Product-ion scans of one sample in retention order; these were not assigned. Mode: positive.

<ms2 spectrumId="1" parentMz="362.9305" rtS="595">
<mz>90.9772 128.1025 158.9624 226.9512 228.1945 263.2010 360.2538 361.2043 361.3767</mz>
<rel_int>10 9 58 100 7 7 8 7 7</rel_int>
</ms2>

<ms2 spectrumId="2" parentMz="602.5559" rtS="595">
<mz>158.9633 178.9953 226.9554 273.1843 294.9385 430.9055 570.3641 599.8795 600.4105 602.5472</mz>
<rel_int>13 5 26 5 9 8 6 6 5 100</rel_int>
</ms2>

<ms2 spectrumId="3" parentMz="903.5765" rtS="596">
<mz>226.9515 362.9240 430.9177 492.2459 537.2490 581.2196 606.2764 631.2463 661.2960 702.8670</mz>
<rel_int>100 32 26 15 16 18 23 17 16 29</rel_int>
</ms2>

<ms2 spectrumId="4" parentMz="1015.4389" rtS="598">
<mz>158.9646 430.9218 508.5777 509.5545 509.5855 811.4575 812.4650 879.4442 881.6893 1015.4382</mz>
<rel_int>22 14 18 17 14 100 22 21 33 31</rel_int>
</ms2>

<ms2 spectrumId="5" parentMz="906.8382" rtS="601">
<mz>226.9522 362.9248 430.9117 498.9015 555.2375 631.2515 702.8624 770.8493 840.5071 903.5703</mz>
<rel_int>54 55 69 34 28 100 43 57 24 25</rel_int>
</ms2>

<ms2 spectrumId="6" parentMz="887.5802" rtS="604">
<mz>531.2402 549.2471 559.2383 560.2359 591.2589 592.2606 608.2618 609.2701 610.2733 869.5582</mz>
<rel_int>26 25 30 21 100 39 22 54 20 27</rel_int>
</ms2>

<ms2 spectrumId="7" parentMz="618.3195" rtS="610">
<mz>315.0562 317.0537 333.0661 335.0639 521.2246 522.2219 523.2281 577.2836 578.2877 579.2810</mz>
<rel_int>61 41 100 36 86 28 38 71 37 50</rel_int>
</ms2>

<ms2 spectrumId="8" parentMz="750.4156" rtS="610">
<mz>430.9081 494.5675 709.3785 710.3839 711.3754 712.3768 746.5434 747.5088 747.5910 748.8703</mz>
<rel_int>10 10 100 43 54 16 13 11 10 10</rel_int>
</ms2>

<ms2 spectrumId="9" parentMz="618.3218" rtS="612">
<mz>315.0533 317.0520 333.0652 335.0653 521.2212 522.2244 523.2210 577.2838 578.2910 579.2831</mz>
<rel_int>41 37 100 29 50 23 25 62 41 38</rel_int>
</ms2>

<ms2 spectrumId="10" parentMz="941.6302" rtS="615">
<mz>148.0892 226.9498 362.9255 430.9107 498.9077 566.8817 634.8656 634.9121 685.3892 838.8366</mz>
<rel_int>21 100 32 43 36 26 21 35 24 22</rel_int>
</ms2>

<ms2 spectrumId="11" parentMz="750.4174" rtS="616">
<mz>653.3074 693.3432 694.3542 709.3787 709.5428 710.3811 711.3792 712.3800 713.3824 747.8521</mz>
<rel_int>2 5 7 100 2 50 58 21 4 3</rel_int>
</ms2>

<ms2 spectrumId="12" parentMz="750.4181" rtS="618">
<mz>226.9504 693.3539 709.3799 710.3829 711.3799 712.3809 713.3849</mz>
<rel_int>2 2 100 49 50 20 4</rel_int>
</ms2>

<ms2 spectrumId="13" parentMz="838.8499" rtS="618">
<mz>158.9640 226.9508 362.9219 430.9086 498.8994 566.8892 583.2525 586.2492 615.4849 702.8605</mz>
<rel_int>18 100 35 31 15 34 11 12 14 36</rel_int>
</ms2>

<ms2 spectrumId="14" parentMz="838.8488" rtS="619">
<mz>158.9643 226.9493 362.9254 430.9154 498.8922 566.8896 583.2490 634.8732 702.8680 703.8839</mz>
<rel_int>36 100 30 33 18 52 20 49 29 18</rel_int>
</ms2>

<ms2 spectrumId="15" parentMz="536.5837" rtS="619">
<mz>116.1087 282.3150 284.2914 285.2967 472.9356 492.5462 494.5280 534.5579 534.5997 536.5761</mz>
<rel_int>8 10 17 13 11 9 11 15 8 100</rel_int>
</ms2>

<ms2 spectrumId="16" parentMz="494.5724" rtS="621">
<mz>158.9632 226.9498 242.2463 242.2811 270.3120 294.9423 362.9264 420.8853 430.9138 494.5656</mz>
<rel_int>1 10 1 2 1 1 2 1 1 100</rel_int>
</ms2>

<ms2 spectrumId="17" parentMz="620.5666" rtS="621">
<mz>226.9456 262.2536 315.0562 521.2215 522.2330 577.2792 617.4363 617.5125 618.5368 620.5602</mz>
<rel_int>10 13 18 10 13 17 14 15 18 100</rel_int>
</ms2>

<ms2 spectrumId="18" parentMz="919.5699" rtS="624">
<mz>226.9499 333.1936 362.9269 430.9106 503.2434 566.8847 875.5898 901.5529 916.6011 916.7611</mz>
<rel_int>100 30 35 40 32 30 32 30 52 37</rel_int>
</ms2>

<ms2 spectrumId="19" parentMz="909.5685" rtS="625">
<mz>158.9605 226.9520 294.9402 362.9291 634.8760 770.8448 772.8527 839.4853 840.4888 909.5580</mz>
<rel_int>18 100 25 41 34 35 18 20 35 23</rel_int>
</ms2>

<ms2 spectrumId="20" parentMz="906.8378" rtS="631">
<mz>158.9642 226.9508 294.9351 362.9252 430.9130 581.2028 631.2493 634.8771 702.8661 839.4884</mz>
<rel_int>19 100 24 45 44 15 24 20 15 16</rel_int>
</ms2>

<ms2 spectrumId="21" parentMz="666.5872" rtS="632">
<mz>158.9650 226.9494 227.9550 309.2850 362.9261 363.9289 430.9141 431.9113 664.5945 666.5848</mz>
<rel_int>20 68 19 18 33 16 54 20 19 100</rel_int>
</ms2>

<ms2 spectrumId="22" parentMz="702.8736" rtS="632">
<mz>158.9622 226.9512 294.9423 362.9254 430.9139 431.9184 498.8970 499.9087 566.8906 569.3771</mz>
<rel_int>17 53 8 36 100 7 25 7 24 6</rel_int>
</ms2>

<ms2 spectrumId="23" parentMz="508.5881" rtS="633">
<mz>108.0939 158.9608 172.1180 230.1077 256.3094 301.1748 354.3735 466.5388 499.4760 505.5058</mz>
<rel_int>78 90 78 85 90 72 63 70 80 100</rel_int>
</ms2>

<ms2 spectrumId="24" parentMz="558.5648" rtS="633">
<mz>158.9633 204.9123 216.9183 226.9472 298.9159 352.8963 498.9024 555.5716 556.2424 558.5588</mz>
<rel_int>14 7 7 10 11 15 8 10 7 100</rel_int>
</ms2>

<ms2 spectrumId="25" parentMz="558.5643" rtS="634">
<mz>226.9523 230.9299 352.8865 357.2234 370.1356 457.9980 492.3098 540.5574 556.2169 558.5577</mz>
<rel_int>11 7 8 7 7 7 7 10 7 100</rel_int>
</ms2>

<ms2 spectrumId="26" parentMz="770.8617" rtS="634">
<mz>158.9639 226.9492 235.1288 362.9258 363.9294 430.9113 498.9034 499.9014 566.8857 634.8820</mz>
<rel_int>37 100 16 27 11 43 36 11 21 10</rel_int>
</ms2>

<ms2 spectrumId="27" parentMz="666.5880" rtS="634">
<mz>138.0542 158.9714 226.9523 246.1785 362.9246 424.0478 430.9129 498.8974 498.9296 663.4406</mz>
<rel_int>15 35 100 16 35 16 30 15 16 21</rel_int>
</ms2>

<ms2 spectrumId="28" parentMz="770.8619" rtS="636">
<mz>158.9604 226.9512 298.9955 362.9253 395.8909 430.9116 498.9007 502.9926 566.8889 634.8799</mz>
<rel_int>35 100 9 29 10 35 34 11 38 12</rel_int>
</ms2>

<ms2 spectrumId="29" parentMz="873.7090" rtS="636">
<mz>158.9603 226.9511 362.9335 430.9141 533.2558 566.8846 593.2750 594.2764 595.2896 871.5699</mz>
<rel_int>23 100 24 32 19 17 60 20 16 35</rel_int>
</ms2>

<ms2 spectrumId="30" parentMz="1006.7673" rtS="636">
<mz>226.9526 362.9230 430.9090 467.5453 566.8934 702.8696 771.9138 941.6031 1002.7574 1003.6715</mz>
<rel_int>100 14 16 15 13 17 11 11 13 10</rel_int>
</ms2>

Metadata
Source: Cyanobacteria
Mass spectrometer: maXis
Preparation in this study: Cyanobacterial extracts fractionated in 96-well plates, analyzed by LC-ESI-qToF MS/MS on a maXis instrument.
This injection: method: LC-ESI-qToF MS/MS, maXis
Study: Cyanobacteria
MassIVE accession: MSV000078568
